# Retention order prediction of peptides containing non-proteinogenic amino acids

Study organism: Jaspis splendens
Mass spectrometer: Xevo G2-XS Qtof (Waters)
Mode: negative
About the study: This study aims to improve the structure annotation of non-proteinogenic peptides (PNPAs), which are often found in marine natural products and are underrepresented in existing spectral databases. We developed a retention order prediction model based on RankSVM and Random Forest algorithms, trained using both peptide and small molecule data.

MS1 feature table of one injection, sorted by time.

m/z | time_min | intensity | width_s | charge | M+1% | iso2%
725.876 | 6.09 | 2.4e2 | 1 | - | - | -
173.118 | 6.09 | 3.5e2 | 1 | - | - | -
709.871 | 6.10 | 3.1e2 | 1 | 2 | 59 | -
100.934 | 6.10 | 2.9e2 | 2 | - | - | -
187.135 | 6.10 | 2.3e2 | 1 | - | - | -
215.132 | 6.10 | 2.6e2 | 1 | - | - | -
102.948 | 6.11 | 2.9e2 | 1 | - | - | -
116.933 | 6.12 | 3.3e2 | 1 | - | - | -
173.114 | 6.12 | 2.6e2 | 1 | - | - | -
825.341 | 6.12 | 2.8e2 | 1 | - | - | -
824.852 | 6.12 | 2.3e2 | 0 | - | - | -
116.936 | 6.13 | 3.1e2 | 1 | - | - | -
145.929 | 6.14 | 2.1e2 | 1 | - | - | -
100.934 | 6.16 | 3.5e2 | 1 | - | - | -
297.152 | 6.16 | 2.2e2 | 2 | - | - | -
173.116 | 6.18 | 2.3e2 | 2 | - | - | -
824.839 | 6.18 | 2.2e2 | 3 | - | - | -
100.931 | 6.18 | 2.2e2 | 1 | - | - | -
116.930 | 6.18 | 5.8e2 | 1 | - | - | -
710.359 | 6.19 | 3.4e2 | 0 | - | - | -
297.154 | 6.19 | 2.7e2 | 1 | - | - | -
709.873 | 6.20 | 4.4e2 | 1 | - | - | -
173.114 | 6.21 | 2.2e2 | 1 | - | - | -
710.343 | 6.22 | 3.6e2 | 4 | - | - | -
173.119 | 6.22 | 2.2e2 | 1 | - | - | -
825.341 | 6.23 | 3.3e2 | 0 | - | - | -
709.862 | 6.24 | 5.0e2 | 3 | - | - | -
817.352 | 6.24 | 2.7e2 | 2 | - | - | -
1420.696 | 6.24 | 2.1e2 | 2 | - | - | -
116.931 | 6.26 | 5.0e2 | 2 | - | - | -
494.274 | 6.27 | 5.5e2 | 2 | - | - | -
709.853 | 6.27 | 4.5e2 | 1 | - | - | -
825.854 | 6.27 | 2.9e2 | 1 | - | - | -
710.380 | 6.27 | 2.1e2 | 1 | - | - | -
243.177 | 6.28 | 3.3e2 | 1 | - | - | -
709.842 | 6.28 | 3.3e2 | 0 | - | - | -
187.125 | 6.28 | 2.2e2 | 1 | - | - | -
825.841 | 6.28 | 4.1e2 | 1 | 2 | 91 | -
825.333 | 6.29 | 5.5e2 | 1 | - | - | -
116.935 | 6.29 | 4.1e2 | 1 | - | - | -
710.351 | 6.29 | 2.7e2 | 1 | - | - | -
243.171 | 6.30 | 3.3e2 | 2 | - | - | -
710.359 | 6.30 | 3.7e2 | 1 | - | - | -
243.185 | 6.31 | 3.2e2 | 0 | - | - | -
816.849 | 6.31 | 4.3e2 | 2 | - | - | -
187.135 | 6.31 | 2.9e2 | 1 | - | - | -
265.148 | 6.32 | 2.3e2 | 1 | - | - | -
824.831 | 6.32 | 4.1e2 | 2 | - | - | -
709.851 | 6.32 | 3.6e2 | 1 | - | - | -
825.357 | 6.34 | 3.7e2 | 1 | 2 | 52 | -
242.178 | 6.34 | 2.9e2 | 1 | - | - | -
100.936 | 6.36 | 4.4e2 | 1 | - | - | -
825.350 | 6.36 | 2.9e2 | 1 | - | - | -
187.133 | 6.37 | 2.2e2 | 2 | - | - | -
100.933 | 6.37 | 3.2e2 | 2 | - | - | -
297.149 | 6.37 | 2.6e2 | 1 | - | - | -
526.253 | 6.38 | 2.9e2 | 1 | - | - | -
145.931 | 6.38 | 2.3e2 | 1 | - | - | -
494.233 | 6.38 | 2.3e2 | 1 | - | - | -
824.845 | 6.39 | 2.6e2 | 1 | - | - | -
100.935 | 6.40 | 3.0e2 | 1 | - | - | -
297.145 | 6.40 | 2.2e2 | 1 | - | - | -
145.934 | 6.42 | 2.2e2 | 0 | - | - | -
717.842 | 6.42 | 2.3e2 | 1 | - | - | -
1435.716 | 6.43 | 2.7e2 | 1 | - | - | -
1434.745 | 6.43 | 2.7e2 | 0 | - | - | -
116.936 | 6.43 | 2.9e2 | 1 | - | - | -
717.847 | 6.45 | 4.1e2 | 1 | 2 | 47 | -
297.153 | 6.45 | 3.1e2 | 1 | - | - | -
100.936 | 6.45 | 2.6e2 | 2 | - | - | -
810.845 | 6.46 | 2.5e2 | 1 | 1 | 56 | -
101.941 | 6.46 | 3.4e2 | 0 | - | - | -
509.241 | 6.46 | 2.2e2 | 1 | - | - | -
508.234 | 6.47 | 4.8e2 | 2 | - | - | -
297.154 | 6.47 | 2.4e2 | 1 | - | - | -
718.358 | 6.47 | 2.2e2 | 1 | - | - | -
717.859 | 6.48 | 3.7e2 | 1 | 1 | 31 | -
187.137 | 6.48 | 3.4e2 | 3 | - | - | -
810.833 | 6.48 | 2.2e2 | 1 | 1 | 33 | -
116.933 | 6.48 | 3.6e2 | 1 | - | - | -
810.860 | 6.48 | 3.2e2 | 1 | - | - | -
145.934 | 6.48 | 2.6e2 | 1 | - | - | -
716.842 | 6.48 | 3.7e2 | 3 | - | - | -
526.259 | 6.48 | 2.5e2 | 1 | - | - | -
100.934 | 6.48 | 3.2e2 | 2 | - | - | -
297.159 | 6.48 | 2.5e2 | 1 | - | - | -
508.239 | 6.49 | 5.3e2 | 1 | - | - | -
187.132 | 6.49 | 3.5e2 | 2 | - | - | -
709.862 | 6.50 | 2.5e2 | 1 | 2 | 53 | -
717.373 | 6.50 | 2.9e2 | 0 | - | - | -
815.847 | 6.52 | 4.7e2 | 1 | - | - | -
187.134 | 6.52 | 4.5e2 | 1 | - | - | -
811.341 | 6.53 | 3.5e2 | 1 | 1 | 60 | -
837.811 | 6.53 | 3.6e2 | 1 | - | - | -
834.343 | 6.53 | 2.9e2 | 1 | - | - | -
802.350 | 6.53 | 2.2e2 | 2 | - | - | -
819.834 | 6.53 | 3.5e2 | 1 | - | - | -
526.245 | 6.53 | 2.9e2 | 1 | 1 | 24 | -
100.931 | 6.53 | 2.2e2 | 1 | - | - | -
825.329 | 6.54 | 3.8e2 | 1 | 2 | 81 | -
819.849 | 6.54 | 3.2e2 | 1 | - | - | -
817.366 | 6.54 | 2.8e2 | 1 | - | - | -
811.853 | 6.54 | 4.0e2 | 1 | - | - | -
833.858 | 6.54 | 5.1e2 | 1 | - | - | -
1633.683 | 6.54 | 2.9e2 | 1 | - | - | -
1672.646 | 6.54 | 2.8e2 | 1 | - | - | -
1674.601 | 6.54 | 2.2e2 | 1 | 1 | 66 | -
1646.177 | 6.55 | 3.5e2 | 1 | - | - | -
1633.725 | 6.55 | 2.7e2 | 1 | - | - | -
816.864 | 6.55 | 5.2e2 | 2 | - | - | -
100.934 | 6.55 | 2.8e2 | 2 | - | - | -
1669.693 | 6.55 | 2.7e2 | 1 | - | - | -
834.327 | 6.55 | 2.6e2 | 1 | 2 | 60 | -
1720.666 | 6.55 | 2.2e2 | 1 | 1 | 33 | -
825.851 | 6.55 | 5.0e2 | 1 | - | - | -
1620.166 | 6.55 | 2.8e2 | 1 | - | - | -
1646.716 | 6.55 | 2.6e2 | 1 | - | - | -
833.302 | 6.55 | 2.6e2 | 1 | - | - | -
838.804 | 6.55 | 2.6e2 | 2 | - | - | -
834.354 | 6.56 | 3.8e2 | 1 | - | - | -
825.329 | 6.56 | 3.1e2 | 1 | - | - | -
1624.711 | 6.56 | 2.9e2 | 1 | - | - | -
1675.626 | 6.56 | 2.7e2 | 2 | - | - | -
526.253 | 6.56 | 2.5e2 | 1 | - | - | -
1718.674 | 6.56 | 2.3e2 | 1 | - | - | -
1666.661 | 6.56 | 2.2e2 | 1 | - | - | -
811.897 | 6.56 | 2.2e2 | 1 | - | - | -
1674.647 | 6.56 | 2.1e2 | 3 | - | - | -
859.818 | 6.56 | 3.6e2 | 1 | - | - | -
1645.635 | 6.56 | 2.6e2 | 2 | 2 | 166 | -
1647.667 | 6.56 | 2.4e2 | 1 | - | - | -
1645.675 | 6.56 | 4.9e2 | 3 | - | - | -
825.357 | 6.56 | 4.7e2 | 1 | - | - | -
1650.691 | 6.56 | 2.7e2 | 1 | - | - | -
1633.667 | 6.56 | 2.7e2 | 0 | 1 | 59 | -
1666.692 | 6.56 | 4.3e2 | 1 | - | - | -
824.349 | 6.56 | 4.3e2 | 1 | - | - | -
834.311 | 6.56 | 3.6e2 | 1 | 2 | 81 | -
812.370 | 6.56 | 3.0e2 | 1 | - | - | -
858.819 | 6.56 | 5.5e2 | 2 | - | - | -
824.338 | 6.56 | 5.2e2 | 1 | - | - | -
1646.191 | 6.56 | 4.0e2 | 1 | 1 | 45 | 32
817.867 | 6.56 | 3.3e2 | 1 | - | - | -
1667.735 | 6.56 | 2.3e2 | 2 | - | - | -
1673.638 | 6.57 | 3.1e2 | 1 | - | - | -
832.882 | 6.57 | 2.8e2 | 2 | - | - | -
526.246 | 6.57 | 2.5e2 | 1 | 1 | 48 | -
1718.634 | 6.57 | 5.6e2 | 1 | - | - | -
800.367 | 6.57 | 3.9e2 | 1 | - | - | -
826.351 | 6.57 | 3.5e2 | 1 | - | - | -
839.317 | 6.57 | 3.1e2 | 1 | 1 | 50 | -
1668.702 | 6.57 | 3.5e2 | 1 | - | - | -
799.824 | 6.57 | 3.6e2 | 1 | - | - | -
1623.676 | 6.57 | 3.1e2 | 1 | - | - | -
1646.673 | 6.57 | 5.2e2 | 1 | - | - | -
827.831 | 6.57 | 2.7e2 | 1 | - | - | -
1623.752 | 6.57 | 2.5e2 | 1 | - | - | -
834.325 | 6.58 | 5.1e2 | 0 | - | - | -
812.354 | 6.58 | 4.7e2 | 1 | - | - | -
1719.610 | 6.58 | 3.6e2 | 1 | - | - | -
833.391 | 6.58 | 2.5e2 | 1 | - | - | -
860.321 | 6.58 | 2.3e2 | 2 | - | - | -
825.845 | 6.58 | 5.8e2 | 1 | - | - | -
823.833 | 6.58 | 5.2e2 | 1 | - | - | -
1632.681 | 6.58 | 4.2e2 | 2 | 1 | 97 | -
1673.614 | 6.58 | 2.7e2 | 0 | - | - | -
1623.716 | 6.58 | 5.1e2 | 3 | - | - | -
817.849 | 6.58 | 3.4e2 | 1 | 1 | 41 | -
1645.172 | 6.58 | 2.4e2 | 1 | 1 | 131 | -
1635.686 | 6.58 | 2.2e2 | 1 | - | - | -
838.806 | 6.58 | 3.9e2 | 1 | - | - | -
1645.154 | 6.58 | 3.5e2 | 2 | 1 | 87 | -
1647.692 | 6.58 | 3.0e2 | 1 | - | - | -
1719.660 | 6.58 | 2.8e2 | 1 | - | - | -
817.335 | 6.58 | 5.5e2 | 0 | 2 | 54 | -
816.880 | 6.58 | 4.0e2 | 1 | - | - | -
1634.682 | 6.59 | 3.6e2 | 1 | - | - | -
834.307 | 6.59 | 3.0e2 | 1 | - | - | -
1632.652 | 6.59 | 2.2e2 | 1 | - | - | -
858.803 | 6.59 | 4.6e2 | 2 | 2 | 111 | -
1666.670 | 6.59 | 3.4e2 | 2 | 1 | 95 | -
1674.617 | 6.59 | 2.4e2 | 2 | - | - | -
1672.618 | 6.59 | 3.1e2 | 3 | - | - | -
1650.722 | 6.59 | 3.1e2 | 1 | - | - | -
1633.635 | 6.59 | 2.9e2 | 1 | - | - | -
1720.647 | 6.59 | 2.9e2 | 1 | - | - | -
859.306 | 6.59 | 5.2e2 | 5 | - | - | -
1645.653 | 6.59 | 4.2e2 | 1 | - | - | -
1647.172 | 6.59 | 4.1e2 | 1 | 1 | 45 | -
1622.762 | 6.59 | 3.3e2 | 1 | - | - | -
1718.584 | 6.59 | 2.2e2 | 3 | - | - | -
1634.712 | 6.60 | 4.0e2 | 1 | 1 | 56 | -
834.837 | 6.60 | 2.7e2 | 2 | - | - | -
858.830 | 6.60 | 3.3e2 | 1 | - | - | -
837.788 | 6.60 | 4.6e2 | 1 | - | - | -
1671.625 | 6.60 | 3.8e2 | 1 | - | - | -
838.802 | 6.60 | 3.1e2 | 2 | - | - | -
1669.697 | 6.60 | 2.4e2 | 2 | - | - | -
834.345 | 6.60 | 3.3e2 | 3 | - | - | -
825.839 | 6.60 | 3.1e2 | 1 | 2 | 84 | -
526.241 | 6.60 | 2.9e2 | 2 | - | - | -
100.933 | 6.60 | 2.4e2 | 2 | - | - | -
1633.675 | 6.61 | 3.8e2 | 1 | - | - | -
187.134 | 6.61 | 5.3e2 | 1 | - | - | -
823.853 | 6.61 | 4.2e2 | 1 | - | - | -
837.814 | 6.61 | 5.4e2 | 1 | - | - | -
832.332 | 6.61 | 2.2e2 | 1 | - | - | -
1632.700 | 6.61 | 5.9e2 | 1 | - | - | -
1719.633 | 6.61 | 4.4e2 | 1 | - | - | -
1600.732 | 6.61 | 3.1e2 | 1 | - | - | -
827.806 | 6.62 | 3.2e2 | 1 | - | - | -
526.251 | 6.62 | 3.2e2 | 1 | - | - | -
833.397 | 6.62 | 2.8e2 | 1 | - | - | -
1668.685 | 6.62 | 2.6e2 | 1 | - | - | -
1632.715 | 6.62 | 2.4e2 | 1 | - | - | -
100.932 | 6.62 | 3.2e2 | 1 | - | - | -
860.337 | 6.62 | 2.4e2 | 1 | - | - | -
1632.662 | 6.63 | 2.6e2 | 1 | - | - | -
807.853 | 6.63 | 2.4e2 | 2 | - | - | -
832.346 | 6.63 | 2.3e2 | 1 | - | - | -
823.829 | 6.63 | 5.3e2 | 1 | 2 | 89 | -
824.871 | 6.63 | 3.1e2 | 0 | - | - | -
817.324 | 6.63 | 4.2e2 | 1 | - | - | -
835.844 | 6.63 | 4.2e2 | 1 | - | - | -
837.828 | 6.63 | 3.1e2 | 1 | - | - | -
807.336 | 6.64 | 3.7e2 | 2 | - | - | -
1602.699 | 6.64 | 4.5e2 | 1 | - | - | -
820.345 | 6.64 | 2.6e2 | 1 | 2 | 88 | -
800.873 | 6.64 | 5.8e2 | 1 | - | - | -
837.802 | 6.64 | 4.7e2 | 1 | - | - | -
187.135 | 6.64 | 3.6e2 | 2 | - | - | -
1634.722 | 6.64 | 2.3e2 | 1 | - | - | -
838.289 | 6.64 | 2.2e2 | 1 | - | - | -
1600.686 | 6.64 | 5.4e2 | 2 | - | - | -
1621.735 | 6.64 | 4.4e2 | 1 | - | - | -
187.132 | 6.64 | 2.9e2 | 1 | - | - | -
526.262 | 6.64 | 2.6e2 | 1 | - | - | -
838.320 | 6.64 | 2.2e2 | 3 | - | - | -
834.312 | 6.64 | 2.8e2 | 1 | - | - | -
201.153 | 6.64 | 2.2e2 | 1 | - | - | -
811.870 | 6.65 | 4.0e2 | 0 | - | - | -
1601.722 | 6.65 | 3.9e2 | 1 | - | - | -
817.852 | 6.65 | 2.8e2 | 1 | - | - | -
826.354 | 6.65 | 2.3e2 | 1 | - | - | -
826.336 | 6.65 | 2.9e2 | 1 | - | - | -
802.366 | 6.65 | 2.4e2 | 1 | - | - | -
100.935 | 6.65 | 3.1e2 | 2 | - | - | -
836.781 | 6.65 | 2.2e2 | 1 | - | - | -
116.933 | 6.66 | 4.6e2 | 1 | - | - | -
836.311 | 6.66 | 4.3e2 | 2 | 2 | 108 | -
802.344 | 6.66 | 4.0e2 | 2 | - | - | -
1600.713 | 6.66 | 4.0e2 | 1 | - | - | -
817.364 | 6.66 | 3.3e2 | 1 | - | - | -
807.842 | 6.66 | 3.2e2 | 1 | - | - | -
835.300 | 6.66 | 4.4e2 | 2 | - | - | -
823.823 | 6.66 | 3.3e2 | 1 | 2 | 68 | -
835.338 | 6.66 | 2.7e2 | 1 | - | - | -
817.331 | 6.66 | 3.4e2 | 1 | - | - | -
834.356 | 6.67 | 2.3e2 | 1 | - | - | -
807.322 | 6.67 | 2.2e2 | 1 | 2 | 81 | -
812.349 | 6.67 | 2.9e2 | 1 | - | - | -
837.796 | 6.67 | 2.3e2 | 2 | - | - | -
835.806 | 6.68 | 5.7e2 | 3 | - | - | -
1621.737 | 6.68 | 2.2e2 | 1 | - | - | -
835.795 | 6.68 | 3.2e2 | 1 | 1 | 81 | -
837.302 | 6.68 | 3.0e2 | 3 | - | - | -
229.142 | 6.68 | 4.6e2 | 2 | - | - | -
1621.709 | 6.68 | 2.4e2 | 1 | - | - | -
100.934 | 6.68 | 4.0e2 | 2 | - | - | -
229.146 | 6.68 | 3.5e2 | 1 | - | - | -
834.333 | 6.68 | 2.8e2 | 2 | - | - | -
187.136 | 6.69 | 4.2e2 | 1 | - | - | -
837.316 | 6.69 | 3.1e2 | 1 | 2 | 86 | -
823.829 | 6.69 | 3.4e2 | 1 | - | - | -
526.266 | 6.69 | 2.6e2 | 1 | - | - | -
835.829 | 6.69 | 3.0e2 | 2 | - | - | -
817.845 | 6.69 | 3.0e2 | 1 | - | - | -
526.248 | 6.69 | 4.0e2 | 2 | - | - | -
807.841 | 6.69 | 2.4e2 | 2 | - | - | -
825.361 | 6.69 | 3.5e2 | 2 | - | - | -
824.353 | 6.70 | 3.4e2 | 1 | - | - | -
833.373 | 6.70 | 3.9e2 | 2 | - | - | -
838.309 | 6.70 | 2.2e2 | 2 | - | - | -
800.821 | 6.70 | 2.5e2 | 1 | - | - | -
817.357 | 6.70 | 2.5e2 | 1 | - | - | -
825.345 | 6.70 | 5.6e2 | 1 | - | - | -
187.141 | 6.70 | 2.8e2 | 2 | - | - | -
832.346 | 6.70 | 2.4e2 | 0 | - | - | -
825.858 | 6.70 | 2.3e2 | 1 | - | - | -
800.854 | 6.70 | 2.2e2 | 1 | - | - | -
833.838 | 6.71 | 4.5e2 | 2 | - | - | -
833.306 | 6.71 | 2.3e2 | 1 | - | - | -
1622.705 | 6.71 | 2.4e2 | 1 | - | - | -
836.820 | 6.71 | 2.6e2 | 1 | - | - | -
801.845 | 6.71 | 2.5e2 | 1 | - | - | -
815.816 | 6.71 | 5.4e2 | 1 | - | - | -
824.343 | 6.72 | 2.4e2 | 1 | - | - | -
526.260 | 6.72 | 2.7e2 | 1 | - | - | -
836.300 | 6.72 | 3.4e2 | 1 | - | - | -
1619.674 | 6.72 | 2.9e2 | 2 | - | - | -
811.385 | 6.72 | 2.4e2 | 1 | - | - | -
833.856 | 6.72 | 4.5e2 | 1 | - | - | -
1620.728 | 6.73 | 3.2e2 | 0 | - | - | -
817.344 | 6.73 | 3.2e2 | 1 | 1 | 22 | -
825.856 | 6.73 | 2.3e2 | 2 | - | - | -
835.822 | 6.73 | 4.0e2 | 1 | - | - | -
799.836 | 6.73 | 3.7e2 | 1 | - | - | -
187.132 | 6.73 | 3.7e2 | 2 | - | - | -
825.327 | 6.73 | 2.3e2 | 1 | - | - | -
811.849 | 6.73 | 3.4e2 | 1 | - | - | -
799.849 | 6.73 | 2.6e2 | 1 | - | - | -
825.343 | 6.74 | 3.9e2 | 3 | 2 | 60 | -
835.314 | 6.74 | 2.9e2 | 1 | - | - | -
201.150 | 6.74 | 2.6e2 | 1 | - | - | -
811.863 | 6.74 | 2.8e2 | 1 | - | - | -
812.353 | 6.75 | 3.0e2 | 0 | - | - | -
837.812 | 6.75 | 3.6e2 | 1 | - | - | -
187.136 | 6.75 | 3.3e2 | 1 | - | - | -
836.307 | 6.75 | 2.6e2 | 1 | - | - | -
833.848 | 6.75 | 4.0e2 | 3 | - | - | -
823.837 | 6.75 | 3.5e2 | 2 | - | - | -
810.368 | 6.75 | 4.6e2 | 2 | - | - | -
789.359 | 6.78 | 4.0e2 | 2 | - | - | -
811.852 | 6.78 | 3.8e2 | 3 | - | - | -
787.854 | 6.78 | 2.8e2 | 2 | - | - | -
811.335 | 6.79 | 4.5e2 | 2 | - | - | -
787.342 | 6.79 | 4.3e2 | 4 | 2 | 101 | -
116.933 | 6.79 | 3.7e2 | 1 | - | - | -
787.827 | 6.79 | 2.4e2 | 1 | 1 | 41 | -
823.841 | 6.79 | 2.2e2 | 0 | - | - | -
100.933 | 6.79 | 4.2e2 | 1 | - | - | -
825.340 | 6.79 | 2.3e2 | 1 | 1 | 61 | -
1619.696 | 6.79 | 3.0e2 | 1 | - | - | -
187.132 | 6.79 | 2.5e2 | 1 | - | - | -
810.340 | 6.80 | 5.3e2 | 1 | - | - | -
815.831 | 6.80 | 5.1e2 | 2 | 1 | 57 | -
787.359 | 6.80 | 2.6e2 | 2 | - | - | -
213.148 | 6.80 | 2.1e2 | 2 | - | - | -
187.135 | 6.81 | 3.1e2 | 1 | - | - | -
832.829 | 6.81 | 5.7e2 | 1 | - | - | -
816.860 | 6.81 | 3.6e2 | 1 | - | - | -
1618.694 | 6.82 | 3.8e2 | 1 | - | - | -
817.341 | 6.82 | 3.4e2 | 0 | - | - | -
1619.724 | 6.82 | 2.7e2 | 2 | - | - | -
833.862 | 6.82 | 2.9e2 | 1 | 1 | 21 | -
100.933 | 6.82 | 3.3e2 | 3 | - | - | -
1618.725 | 6.83 | 3.3e2 | 1 | - | - | -
824.843 | 6.83 | 2.2e2 | 1 | - | - | -
810.346 | 6.83 | 5.1e2 | 1 | - | - | -
816.361 | 6.83 | 4.3e2 | 1 | - | - | -
832.855 | 6.83 | 4.0e2 | 1 | - | - | -
835.813 | 6.83 | 3.7e2 | 1 | - | - | -
824.836 | 6.83 | 2.3e2 | 1 | - | - | -
825.356 | 6.83 | 3.1e2 | 1 | 2 | 66 | -
816.336 | 6.84 | 4.1e2 | 2 | 1 | 65 | -
1618.713 | 6.84 | 3.7e2 | 1 | - | - | -
835.312 | 6.84 | 2.2e2 | 1 | - | - | -
835.791 | 6.85 | 2.7e2 | 1 | - | - | -
187.137 | 6.85 | 2.2e2 | 1 | - | - | -
833.867 | 6.85 | 3.1e2 | 0 | - | - | -
824.849 | 6.85 | 2.6e2 | 0 | - | - | -
116.934 | 6.86 | 4.0e2 | 1 | - | - | -
1619.713 | 6.86 | 2.6e2 | 1 | - | - | -
832.852 | 6.86 | 5.4e2 | 1 | - | - | -
816.844 | 6.86 | 4.4e2 | 1 | - | - | -
201.148 | 6.86 | 2.3e2 | 1 | - | - | -
823.839 | 6.86 | 2.3e2 | 1 | - | - | -
816.348 | 6.87 | 3.8e2 | 1 | - | - | -
833.838 | 6.87 | 2.4e2 | 2 | - | - | -
145.931 | 6.87 | 2.2e2 | 1 | - | - | -
824.843 | 6.87 | 2.5e2 | 1 | - | - | -
810.357 | 6.87 | 5.2e2 | 3 | - | - | -
538.242 | 6.88 | 4.2e2 | 2 | - | - | -
832.863 | 6.88 | 2.3e2 | 1 | - | - | -
816.360 | 6.88 | 2.5e2 | 1 | - | - | -
538.231 | 6.89 | 3.8e2 | 1 | - | - | -
816.850 | 6.89 | 3.2e2 | 1 | - | - | -
810.877 | 6.89 | 3.8e2 | 1 | - | - | -
816.833 | 6.90 | 2.7e2 | 1 | - | - | -
187.136 | 6.90 | 2.7e2 | 2 | - | - | -
810.852 | 6.90 | 5.5e2 | 1 | - | - | -
100.936 | 6.90 | 3.5e2 | 1 | - | - | -
816.336 | 6.91 | 5.8e2 | 2 | - | - | -
825.363 | 6.91 | 2.6e2 | 1 | - | - | -
815.844 | 6.92 | 4.9e2 | 1 | - | - | -
811.855 | 6.92 | 2.7e2 | 1 | - | - | -
810.839 | 6.92 | 3.3e2 | 1 | - | - | -
816.841 | 6.92 | 2.8e2 | 2 | - | - | -
538.250 | 6.93 | 5.9e2 | 1 | - | - | -
816.351 | 6.93 | 4.0e2 | 1 | - | - | -
811.344 | 6.93 | 3.5e2 | 1 | - | - | -
116.938 | 6.93 | 2.2e2 | 1 | - | - | -
832.831 | 6.94 | 5.0e2 | 1 | 2 | 69 | -
538.237 | 6.94 | 3.3e2 | 1 | - | - | -
816.335 | 6.94 | 5.0e2 | 2 | - | - | -
815.835 | 6.95 | 4.6e2 | 2 | - | - | -
810.342 | 6.95 | 4.3e2 | 0 | - | - | -
809.864 | 6.95 | 5.2e2 | 1 | - | - | -
835.812 | 6.95 | 2.6e2 | 1 | 2 | 63 | -
815.829 | 6.96 | 4.2e2 | 1 | - | - | -
